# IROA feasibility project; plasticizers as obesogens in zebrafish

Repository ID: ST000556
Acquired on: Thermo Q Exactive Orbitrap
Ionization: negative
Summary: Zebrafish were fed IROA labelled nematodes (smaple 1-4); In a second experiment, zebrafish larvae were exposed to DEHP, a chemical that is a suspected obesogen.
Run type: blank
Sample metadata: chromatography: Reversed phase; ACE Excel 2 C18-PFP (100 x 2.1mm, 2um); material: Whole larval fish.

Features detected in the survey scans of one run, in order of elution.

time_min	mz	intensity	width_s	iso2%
0.06	145.942	1.8e5	2	-
0.06	165.905	1.4e5	1	-
0.06	118.993	4.3e4	2	-
0.06	90.009	4.3e4	1	-
0.06	164.836	1.9e5	2	-
0.06	123.902	1.7e5	1	-
0.06	165.041	1.5e5	1	-
0.06	136.863	1.3e5	1	-
0.06	116.928	1.3e5	1	-
0.06	125.900	1.1e5	1	-
0.06	135.971	9.2e4	1	-
0.06	158.847	4.4e4	2	-
0.06	129.976	3.5e4	1	-
0.06	91.030	2.5e4	2	-
0.06	166.833	2.3e4	2	-
0.06	121.030	1.8e5	1	-
0.06	164.957	1.1e5	2	-
0.06	404.845	1.0e5	1	-
0.06	248.960	9.1e4	1	-
0.06	92.919	9.0e4	1	-
0.06	174.865	9.0e4	1	-
0.06	248.887	6.9e4	1	-
0.06	134.915	5.4e4	1	-
0.06	168.876	4.9e4	1	-
0.06	133.910	4.8e4	1	-
0.06	130.875	4.6e4	1	-
0.06	167.871	4.4e4	1	-
0.06	256.920	3.9e4	1	-
0.06	114.990	3.4e4	2	-
0.06	230.882	3.4e4	1	-
0.06	316.873	3.3e4	1	-
0.06	124.886	3.2e4	2	-
0.06	169.868	2.6e4	1	-
0.06	89.024	2.5e4	1	-
0.06	257.919	2.2e4	1	-
0.07	196.894	1.9e5	1	-
0.07	137.024	1.8e5	2	-
0.07	316.802	1.7e5	1	-
0.07	306.868	1.7e5	1	-
0.07	148.919	1.4e5	2	-
0.07	152.978	1.2e5	1	-
0.07	147.939	1.2e5	1	-
0.07	376.850	1.2e5	1	-
0.07	335.861	1.2e5	1	-
0.07	333.858	1.1e5	1	-
0.07	203.937	1.1e5	2	-
0.07	178.904	9.6e4	1	-
0.07	318.798	9.5e4	1	-
0.07	194.924	8.5e4	2	-
0.07	100.953	8.1e4	1	-
0.07	280.868	7.5e4	1	-
0.07	300.832	7.2e4	1	-
0.07	177.900	6.8e4	1	-
0.07	340.834	6.5e4	1	-
0.07	386.841	6.3e4	1	-
0.07	212.916	6.2e4	1	-
0.07	140.986	6.0e4	2	-
0.07	99.949	5.8e4	1	-
0.07	321.871	4.9e4	1	-
0.07	340.855	4.8e4	1	-
0.07	185.933	4.3e4	1	-
0.07	312.858	4.2e4	1	-
0.07	194.906	4.1e4	1	-
0.07	207.931	3.9e4	1	-
0.07	230.955	3.8e4	1	-
0.07	90.933	3.8e4	1	-
0.07	141.944	3.7e4	1	-
0.07	104.929	3.6e4	1	-
0.07	78.958	3.5e4	3	-
0.07	238.915	3.4e4	1	-
0.07	157.931	3.3e4	1	-
0.07	159.947	3.2e4	1	-
0.07	150.916	2.7e4	1	-
0.07	94.916	2.7e4	1	-
0.07	118.943	2.6e4	1	-
0.07	255.915	2.5e4	1	-
0.07	150.983	2.0e4	1	-
0.07	101.940	2.0e4	1	-
0.07	450.841	2.0e4	1	-
0.07	179.936	1.8e4	1	-
0.07	152.905	1.7e4	1	-
0.07	144.923	1.8e5	1	-
0.07	113.035	1.6e5	4	-
0.07	141.030	1.6e5	1	-
0.07	114.019	1.5e5	1	-
0.07	111.020	1.3e5	1	-
0.07	125.035	1.3e5	1	-
0.07	123.020	1.1e5	2	-
0.07	98.024	1.0e5	1	-
0.07	107.025	8.7e4	1	-
0.07	116.035	8.5e4	1	-
0.07	231.919	8.3e4	1	-
0.07	152.047	8.1e4	1	-
0.07	231.931	8.1e4	2	-
0.07	102.019	7.6e4	7	-
0.07	97.040	5.7e4	5	-
0.07	95.025	5.4e4	1	-
0.07	109.004	4.0e4	3	-
0.07	186.933	3.6e4	2	-
0.07	128.035	3.3e4	13	-
0.07	145.931	2.9e4	2	-
0.07	100.933	2.8e4	2	-
0.07	318.871	2.2e4	1	-
0.07	87.020	2.2e4	5	-
0.07	103.920	1.9e4	1	-
0.07	125.873	1.8e4	2	-
0.08	103.003	1.8e5	8	-
0.08	322.898	1.6e5	1	-
0.08	178.884	1.2e5	2	-
0.08	75.008	1.0e5	18	-
0.08	171.910	9.3e4	2	-
0.08	129.936	8.7e4	1	-
0.08	112.004	8.5e4	7	-
0.08	124.028	7.5e4	2	-
0.08	115.999	5.8e4	14	-
0.08	229.915	5.4e4	2	-
0.08	155.991	3.6e4	4	-
0.08	199.981	3.5e4	4	-
0.08	254.884	3.1e4	1	-
0.08	99.926	2.6e4	1	-
0.08	202.929	2.2e4	1	-
0.08	261.951	1.8e4	3	-
0.08	168.836	1.8e4	1	-
0.08	148.025	7.6e4	33	-
0.08	227.900	5.6e4	3	-
0.08	344.881	3.7e4	1	-
0.08	257.819	2.9e4	5	-
0.08	205.840	3.8e4	4	-
0.08	115.051	3.3e4	4	-
0.08	109.986	3.1e4	3	-
0.08	243.895	2.1e4	4	-
0.09	100.988	4.5e4	2	-
0.09	255.822	3.0e4	5	-
0.09	305.942	1.7e4	3	-
0.09	88.965	9.4e4	3	-
0.09	207.836	3.5e4	4	-
0.10	174.004	1.8e4	5	-
0.10	197.807	1.1e5	4	-
0.10	88.899	9.5e4	2	-
0.10	199.805	6.2e4	4	-
0.10	127.999	2.2e4	2	-
0.11	195.810	9.8e4	4	-
0.11	146.946	9.7e4	12	-
0.11	252.907	1.9e4	6	-
0.11	102.956	1.7e5	17	-
0.11	103.999	1.9e4	10	-
0.11	103.014	8.6e4	33	-
0.11	80.974	5.0e4	15	-
0.11	232.915	2.8e4	8	-
0.11	154.898	2.5e4	5	-
0.11	201.015	2.3e4	18	-
0.11	230.899	1.8e4	6	-
0.12	92.025	1.3e5	3	-
0.12	92.928	2.6e4	6	-
0.12	186.002	1.9e4	4	-
0.13	89.075	8.5e4	1	-
0.13	100.988	4.6e4	2	-
0.13	82.971	2.5e4	9	-
0.13	127.999	2.8e4	11	-
0.14	92.025	1.4e5	1	-
0.14	132.030	1.0e5	21	-
0.14	100.988	4.6e4	1	-
0.14	211.981	3.3e4	17	-
0.15	136.932	3.4e4	14	-
0.15	149.009	3.7e4	28	-
0.16	138.031	6.7e4	14	-
0.16	137.981	2.5e4	16	-
0.17	97.004	2.9e4	17	-
0.17	184.970	2.5e4	21	-
0.17	215.010	3.7e4	36	-
0.18	89.075	1.1e5	2	-
0.18	100.988	4.8e4	2	-
0.18	198.894	1.8e4	4	-
0.18	219.893	1.7e4	3	-
0.19	231.956	2.3e4	11	-
0.21	100.988	4.3e4	2	-
0.21	189.999	1.9e4	14	-
0.23	92.025	1.0e5	8	-
0.23	118.965	2.0e4	7	-
0.25	88.964	1.1e5	8	-
0.27	89.075	1.4e5	1	-
0.27	88.899	1.0e5	1	-
0.29	100.988	5.4e4	4	-
0.29	87.008	4.1e4	34	-
0.30	88.901	9.2e4	3	-
0.31	89.075	1.6e5	1	-
0.31	88.899	1.3e5	1	-
0.32	100.988	5.4e4	4	-
0.32	102.948	2.0e4	10	-
0.33	198.894	1.8e4	2	-
0.37	89.075	1.2e5	1	-
0.38	88.966	1.2e5	7	-
0.38	176.936	8.6e4	33	-
0.38	89.076	7.3e4	1	-
0.38	100.988	5.7e4	2	-
0.38	238.878	2.3e4	2	-
0.38	134.994	7.9e4	31	-
0.39	89.024	2.4e4	16	-
0.39	268.953	2.5e4	25	-
0.40	92.007	6.4e4	23	-
